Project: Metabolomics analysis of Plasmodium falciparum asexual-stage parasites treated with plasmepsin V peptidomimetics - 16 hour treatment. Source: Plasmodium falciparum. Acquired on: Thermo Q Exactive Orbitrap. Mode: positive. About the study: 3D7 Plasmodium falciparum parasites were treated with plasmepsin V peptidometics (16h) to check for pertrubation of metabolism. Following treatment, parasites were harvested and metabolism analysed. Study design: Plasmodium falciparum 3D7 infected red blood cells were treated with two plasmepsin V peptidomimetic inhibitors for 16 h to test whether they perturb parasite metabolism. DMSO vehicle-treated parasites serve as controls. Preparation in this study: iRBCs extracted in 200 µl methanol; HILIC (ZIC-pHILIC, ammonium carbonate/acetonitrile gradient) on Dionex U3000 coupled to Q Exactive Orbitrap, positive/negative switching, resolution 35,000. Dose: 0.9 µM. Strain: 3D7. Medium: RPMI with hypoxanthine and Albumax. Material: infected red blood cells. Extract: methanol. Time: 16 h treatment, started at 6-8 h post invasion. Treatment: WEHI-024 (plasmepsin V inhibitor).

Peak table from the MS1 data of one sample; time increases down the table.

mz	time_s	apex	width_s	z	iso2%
526.372	745	4.7e4	9	-	-
238.092	746	1.0e5	12	-	-
256.081	746	4.9e4	18	-	-
336.066	747	4.8e4	11	-	-
402.882	748	6.7e4	13	-	-
256.059	750	9.0e4	49	-	-
218.111	750	7.0e4	25	-	-
130.966	750	6.6e4	6	-	-
112.087	750	5.6e4	11	-	-
268.893	751	1.5e5	19	-	-
166.975	751	5.0e4	5	-	-
308.885	752	6.7e4	18	-	-
217.068	752	5.9e4	18	-	-
340.041	752	3.7e4	33	-	-
387.248	752	3.7e4	7	-	-
212.061	753	1.1e5	3	-	-
222.112	753	7.7e4	19	-	-
340.191	753	6.7e4	3	-	-
212.134	753	6.1e4	5	-	-
193.143	753	5.2e4	5	-	-
340.315	753	5.1e4	11	-	-
202.921	754	1.4e5	35	-	-
162.929	754	1.2e5	24	-	-
288.101	754	8.7e4	13	-	-
428.177	754	5.1e4	7	-	-
277.730	754	5.1e4	6	-	-
374.857	755	8.5e4	17	-	-
212.033	755	6.4e4	13	-	-
299.064	755	4.3e4	12	-	-
173.081	756	5.7e4	5	-	-
235.128	756	5.1e4	9	-	-
277.082	757	1.6e5	13	-	-
104.070	757	1.6e5	108	-	-
100.112	757	1.0e5	24	-	-
388.052	757	6.0e4	12	-	-
340.326	757	5.0e4	7	-	-
123.055	757	3.7e4	16	-	-
322.106	758	3.7e5	14	-	-
162.087	758	2.5e5	8	-	-
212.057	758	1.3e5	6	-	-
212.129	758	1.2e5	8	-	-
251.164	758	9.7e4	4	-	-
162.076	758	6.4e4	7	-	-
476.327	758	6.3e4	18	-	-
366.070	758	6.1e4	5	-	-
163.075	758	5.5e4	8	-	-
162.060	759	8.0e4	13	-	-
173.092	759	6.5e4	13	-	-
153.075	759	6.4e4	7	-	-
151.096	759	6.4e4	10	-	-
415.991	759	6.3e4	4	-	-
146.096	759	5.0e4	4	-	-
163.110	760	1.1e5	16	-	-
236.112	760	5.7e4	12	-	-
353.990	760	5.4e4	21	-	-
164.116	761	2.2e5	15	-	-
162.094	761	1.3e5	17	-	-
162.056	761	9.6e4	12	-	-
323.109	761	5.5e4	10	-	-
162.098	762	2.2e5	14	-	-
162.101	762	1.5e5	13	-	-
175.119	763	6.1e4	35	-	-
249.030	763	5.5e4	5	-	-
192.087	763	1.3e5	15	-	-
100.112	763	9.5e4	11	-	-
272.233	763	6.7e4	6	-	-
212.177	763	5.8e4	6	-	-
702.496	763	5.5e4	14	-	-
257.066	763	5.2e4	15	-	-
175.057	764	1.9e5	15	-	-
474.103	764	1.3e5	15	-	-
191.102	764	8.5e4	11	-	-
394.009	764	7.6e4	16	-	-
276.195	765	8.3e4	8	-	-
182.097	765	7.4e4	6	-	-
215.052	765	6.4e4	9	-	-
248.027	766	3.8e5	18	-	-
332.008	766	1.2e5	18	-	-
147.044	766	1.0e5	17	-	-
437.131	766	9.3e4	12	-	-
357.282	766	6.9e4	10	-	-
816.702	766	5.2e4	19	-	-
304.248	766	3.9e4	9	-	-
205.067	767	2.1e5	16	-	-
123.044	767	1.6e5	15	-	-
429.100	767	1.2e5	14	-	-
599.401	767	6.8e4	5	-	-
347.974	767	5.4e4	12	-	-
513.082	767	5.4e4	12	-	-
363.154	768	2.1e5	10	1	-
117.054	768	1.4e5	11	-	-
393.168	768	1.4e5	13	-	-
222.112	768	8.3e4	18	-	-
383.216	768	8.0e4	33	-	-
260.020	768	6.6e4	14	-	-
248.112	769	8.1e4	11	-	-
119.049	769	7.8e4	10	-	-
227.048	769	6.9e4	13	-	-
407.117	769	6.1e4	8	-	-
225.034	769	5.5e4	11	-	-
302.899	769	4.4e4	9	-	-
88.076	770	6.2e4	20	-	-
128.070	770	5.9e4	7	-	-
264.000	771	8.6e4	16	-	-
282.002	771	8.5e4	16	-	-
210.097	771	8.5e4	7	-	-
226.180	771	4.8e4	17	-	-
145.105	771	4.2e4	10	-	-
212.112	772	1.3e5	9	-	-
318.129	772	9.6e4	12	-	-
242.019	772	9.5e4	12	-	-
433.167	772	6.5e4	10	-	-
212.015	772	4.9e4	14	-	-
318.900	772	4.8e4	6	-	-
387.967	772	3.7e4	17	-	-
349.766	773	1.0e5	17	-	-
146.165	773	4.7e4	5	-	-
332.257	773	3.7e4	6	-	-
385.129	774	3.8e5	16	1	-
260.149	774	1.4e5	16	-	-
268.104	774	8.3e4	63	-	-
150.027	774	6.7e4	16	-	-
139.018	774	6.2e4	38	-	-
230.247	774	4.3e4	6	-	-
227.152	775	4.2e4	11	-	-
178.107	776	7.4e4	14	-	-
221.114	777	6.8e4	12	-	-
203.103	777	5.3e4	12	-	-
196.081	777	4.5e4	9	-	-
178.071	778	5.5e4	13	-	-
175.107	779	1.7e5	15	-	-
156.102	779	5.7e4	5	-	-
246.108	779	3.8e4	8	-	-
296.051	779	3.6e4	17	-	-
250.892	780	7.0e4	26	-	-
99.044	780	6.4e4	12	-	-
183.065	780	4.4e4	9	-	-
196.133	780	4.2e4	7	-	-
212.062	781	8.4e4	10	-	-
261.108	781	8.0e4	11	-	-
181.070	781	4.1e4	13	-	-
227.138	781	3.8e4	17	-	-
238.092	782	5.0e4	12	-	-
284.867	785	6.0e4	24	-	-
312.892	785	4.0e4	4	-	-
314.084	786	3.1e5	15	1	-
329.005	786	5.3e4	21	-	-
429.208	786	5.3e4	9	-	-
190.107	786	4.6e4	14	-	-
169.086	786	3.6e4	34	-	-
292.102	787	2.9e5	14	-	-
336.066	787	9.0e4	14	-	-
290.134	787	7.9e4	15	-	-
176.092	787	5.1e4	18	-	-
114.091	788	8.5e4	43	-	-
413.790	788	8.4e4	10	-	-
401.175	789	1.8e5	14	1	-
224.113	789	1.1e5	15	-	-
204.087	790	9.3e4	20	-	-
309.129	790	8.8e4	15	-	-
456.351	790	7.5e4	24	-	-
351.751	790	7.2e4	9	-	-
352.040	790	5.9e4	16	-	-
246.133	790	5.3e4	15	-	-
302.899	790	4.8e4	13	-	-
633.192	790	3.7e4	5	-	-
330.058	791	2.0e5	15	1	-
184.920	791	1.1e5	27	-	-
204.009	791	7.3e4	14	-	-
199.169	791	5.8e4	12	-	-
293.106	791	4.9e4	9	-	-
239.127	791	4.8e4	61	-	-
497.336	791	4.2e4	27	-	-
167.034	792	2.4e5	39	-	-
189.123	792	1.6e5	12	-	-
366.133	792	1.3e5	66	-	-
222.097	792	9.8e4	16	-	-
267.048	792	9.0e4	13	-	-
251.164	792	7.0e4	15	-	-
130.966	792	6.7e4	10	-	-
229.093	792	5.4e4	8	-	-
241.129	792	4.1e4	8	-	-
412.796	792	4.0e4	11	-	-
183.101	792	3.6e4	10	-	-
262.085	793	7.5e4	18	-	-
160.097	793	4.5e4	9	-	-
177.055	793	4.5e4	12	-	-
354.096	793	4.3e4	10	-	-
144.927	794	3.1e5	31	-	-
97.991	794	8.2e4	52	-	-
270.119	795	3.6e4	12	-	-
200.894	796	1.1e5	20	-	-
218.895	796	8.9e4	25	-	-
178.903	796	7.8e4	27	-	-
212.112	796	7.0e4	7	-	-
272.032	796	5.2e4	14	-	-
213.177	796	4.3e4	7	-	-
145.049	797	8.8e4	23	-	-
327.008	797	6.2e4	51	-	-
340.203	797	4.4e4	16	-	-
294.206	797	4.0e4	7	-	-
306.858	797	3.6e4	9	-	-
300.841	798	5.5e4	17	-	-
342.265	798	5.4e4	18	-	-
462.850	798	4.3e4	9	-	-
393.311	798	4.2e4	6	-	-
193.143	798	4.0e4	16	-	-
308.568	798	3.9e4	10	-	-
388.803	798	3.7e4	7	-	-
316.814	798	3.6e4	12	-	-
160.901	799	3.4e5	22	-	-
266.865	799	8.1e4	17	-	-
185.044	799	5.1e4	10	-	-
285.241	799	4.7e4	18	-	-
335.064	799	4.2e4	10	-	-
221.024	800	9.4e4	22	-	-
217.070	800	7.3e4	17	-	-
340.180	800	5.1e4	14	-	-
234.096	800	4.0e4	12	-	-
340.830	800	4.0e4	13	-	-
682.517	800	3.7e4	10	-	-
282.839	801	7.2e4	13	-	-
233.042	801	3.6e4	9	-	-
212.057	802	9.5e4	14	-	-
300.204	802	8.1e4	6	-	-
408.008	802	8.0e4	12	-	-
251.164	802	7.7e4	6	-	-
180.086	803	3.8e5	21	1	-
272.134	803	2.7e5	15	-	-
255.107	803	1.4e5	16	-	-
247.092	803	1.0e5	14	-	-
257.152	803	8.0e4	9	-	-
127.039	803	5.7e4	20	-	-
340.326	803	5.3e4	10	-	-
178.873	803	4.6e4	8	-	-
298.813	803	4.1e4	18	-	-
138.919	803	4.0e4	5	-	-
146.081	803	3.8e4	4	-	-
231.185	803	3.8e4	11	-	-
277.089	804	1.4e5	17	-	-
370.048	804	1.3e5	27	-	-
212.128	804	8.7e4	16	-	-
216.867	804	7.7e4	15	-	-
194.877	804	6.7e4	17	-	-
234.869	804	6.1e4	19	-	-
162.899	804	5.7e4	9	-	-
227.151	804	5.5e4	9	-	-
255.026	804	4.7e4	12	-	-
392.033	804	4.3e4	7	-	-
239.139	805	6.8e4	49	-	-
351.158	805	5.9e4	18	-	-
246.181	805	5.8e4	13	-	-
559.157	806	3.5e5	12	1	-
386.025	806	1.5e5	13	-	-
250.188	806	5.9e4	13	-	-
426.047	806	5.2e4	6	-	-
247.128	806	4.3e4	18	-	-
170.057	806	4.0e4	14	-	-
288.006	806	3.9e4	5	-	-
808.034	807	5.5e4	7	-	-
168.069	807	3.9e4	8	-	-
300.165	807	3.6e4	12	-	-
423.981	808	5.1e4	17	-	-
907.987	808	4.5e4	7	-	-
242.123	809	8.3e4	14	-	-
923.964	809	5.0e4	12	-	-
247.079	809	4.9e4	10	-	-
358.046	810	2.6e5	12	1	-
320.090	810	2.4e5	18	-	-
198.123	810	2.0e5	14	-	-
360.223	810	1.1e5	10	-	-
94.929	810	1.0e5	21	-	-
824.008	810	9.4e4	14	-	-
708.078	810	8.9e4	12	-	-
461.271	810	8.2e4	14	-	-
207.086	810	6.5e4	8	-	-
263.052	811	2.2e5	14	1	-
156.077	811	1.7e5	41	-	-
713.562	811	7.4e4	14	-	-
392.287	811	7.1e4	9	-	-
774.029	812	8.1e4	6	-	-
233.113	812	6.9e4	21	-	-
813.682	813	1.0e5	20	-	-
705.073	813	1.0e5	8	-	-
247.140	813	9.8e4	12	-	-
88.075	813	6.9e4	38	-	-
365.083	813	5.7e4	8	-	-
212.174	813	5.5e4	6	-	-
186.123	813	5.1e4	15	-	-
166.050	813	2.6e5	48	-	-
732.039	813	1.8e5	11	1	-
694.083	813	1.4e5	9	1	-
100.112	813	1.2e5	50	-	-
343.306	813	9.9e4	18	-	-
132.102	813	9.8e4	6	-	-
702.569	813	8.6e4	8	-	-
173.081	813	8.0e4	4	-	-
212.178	813	6.0e4	9	-	-
428.035	814	3.3e5	14	-	-
724.052	814	2.9e5	14	1	-
136.062	814	2.4e5	15	-	-
212.074	814	1.7e5	30	-	-
713.061	814	1.5e5	11	-	-
97.029	814	1.0e5	16	-	-
782.015	814	8.2e4	8	-	-
585.166	814	8.1e4	4	-	-
302.564	814	5.8e4	5	-	-
815.698	815	1.7e5	29	1	-
683.091	815	1.2e5	9	2	-
239.106	815	1.1e5	11	-	-
472.376	815	9.8e4	7	-	-
212.122	815	8.7e4	20	-	-
187.107	815	6.9e4	9	-	-
1015.147	815	5.3e4	5	-	-
97.025	815	4.3e4	15	-	-
209.068	816	1.4e5	21	-	-
740.527	816	7.5e4	14	-	-
300.204	816	6.8e4	11	-	-
675.104	816	6.7e4	6	-	-
1033.621	816	6.7e4	7	-	-
226.180	816	5.3e4	11	-	-
1023.918	816	4.6e4	7	-	-
721.047	817	1.5e5	11	2	-
349.117	817	1.3e5	32	-	-
839.979	817	8.6e4	4	-	-
205.118	817	7.3e4	12	-	-
694.583	817	7.2e4	12	-	-
375.198	817	6.7e4	11	-	-
123.055	818	4.0e5	14	1	-
235.021	818	2.4e5	19	-	-
176.875	818	1.9e5	25	-	-
188.128	818	1.1e5	10	-	-
714.062	818	7.3e4	4	-	-
352.116	818	7.0e4	15	-	-
177.091	818	6.8e4	7	-	-
195.065	818	5.9e4	9	-	-
136.056	818	4.7e4	13	-	-
223.096	819	1.8e5	205	-	-
334.065	819	1.2e5	16	-	-
171.149	819	1.2e5	80	-	-
251.164	819	7.5e4	14	-	-
797.983	819	6.4e4	7	-	-
183.065	819	6.2e4	3	-	-
112.087	819	6.1e4	11	-	-
787.665	819	5.9e4	13	-	-
814.686	820	6.2e4	16	-	-
285.241	820	5.8e4	11	-	-
547.210	821	7.0e4	11	-	-
212.015	821	5.2e4	18	-	-
100.112	822	1.2e5	30	-	-
221.020	822	9.4e4	13	-	-
218.110	822	8.4e4	5	-	-
813.961	822	7.7e4	9	-	-
231.145	822	7.6e4	11	-	-
162.112	822	7.1e4	10	-	-
338.182	822	6.6e4	9	-	-
185.090	823	1.9e5	16	-	-
296.065	823	1.4e5	16	-	-
212.134	823	1.2e5	8	-	-
224.043	823	1.1e5	13	-	-
452.359	823	6.5e4	7	-	-
241.129	823	5.7e4	12	-	-
717.464	823	5.5e4	4	-	-
682.517	823	5.3e4	6	-	-
219.047	823	5.1e4	11	-	-
128.070	823	5.0e4	19	-	-
310.242	823	5.0e4	5	-	-
284.079	824	8.7e4	23	-	-
212.068	824	5.3e4	4	-	-
201.116	825	2.4e5	17	-	-
279.158	825	1.7e5	204	1	-
244.092	825	6.7e4	7	-	-
247.166	825	6.4e4	8	-	-
145.097	825	5.4e4	15	-	-
212.174	825	4.8e4	5	-	-
309.129	826	2.5e5	14	-	-
118.122	826	1.5e5	55	-	-
114.091	826	7.4e4	31	-	-
104.107	826	5.4e4	11	-	-
332.090	827	1.9e5	30	-	-
302.565	827	7.7e4	5	-	-
148.039	827	5.9e4	17	-	-
168.069	827	4.0e4	13	-	-
263.073	828	1.7e5	17	-	-
212.057	828	1.3e5	8	-	-
179.055	828	1.2e5	22	-	-
202.117	828	7.2e4	8	-	-
133.049	828	5.3e4	12	-	-
124.999	828	5.0e4	11	-	-
174.076	828	4.6e4	14	-	-
179.106	829	1.7e5	22	-	-
300.204	829	8.6e4	5	-	-
85.028	829	6.4e4	11	-	-
227.138	829	4.0e4	10	-	-
111.044	830	2.2e5	20	-	-
99.044	830	1.6e5	13	-	-
184.079	830	5.9e4	11	-	-
336.086	831	6.5e4	8	-	-
87.044	831	5.4e4	6	-	-
329.005	831	4.5e4	29	-	-
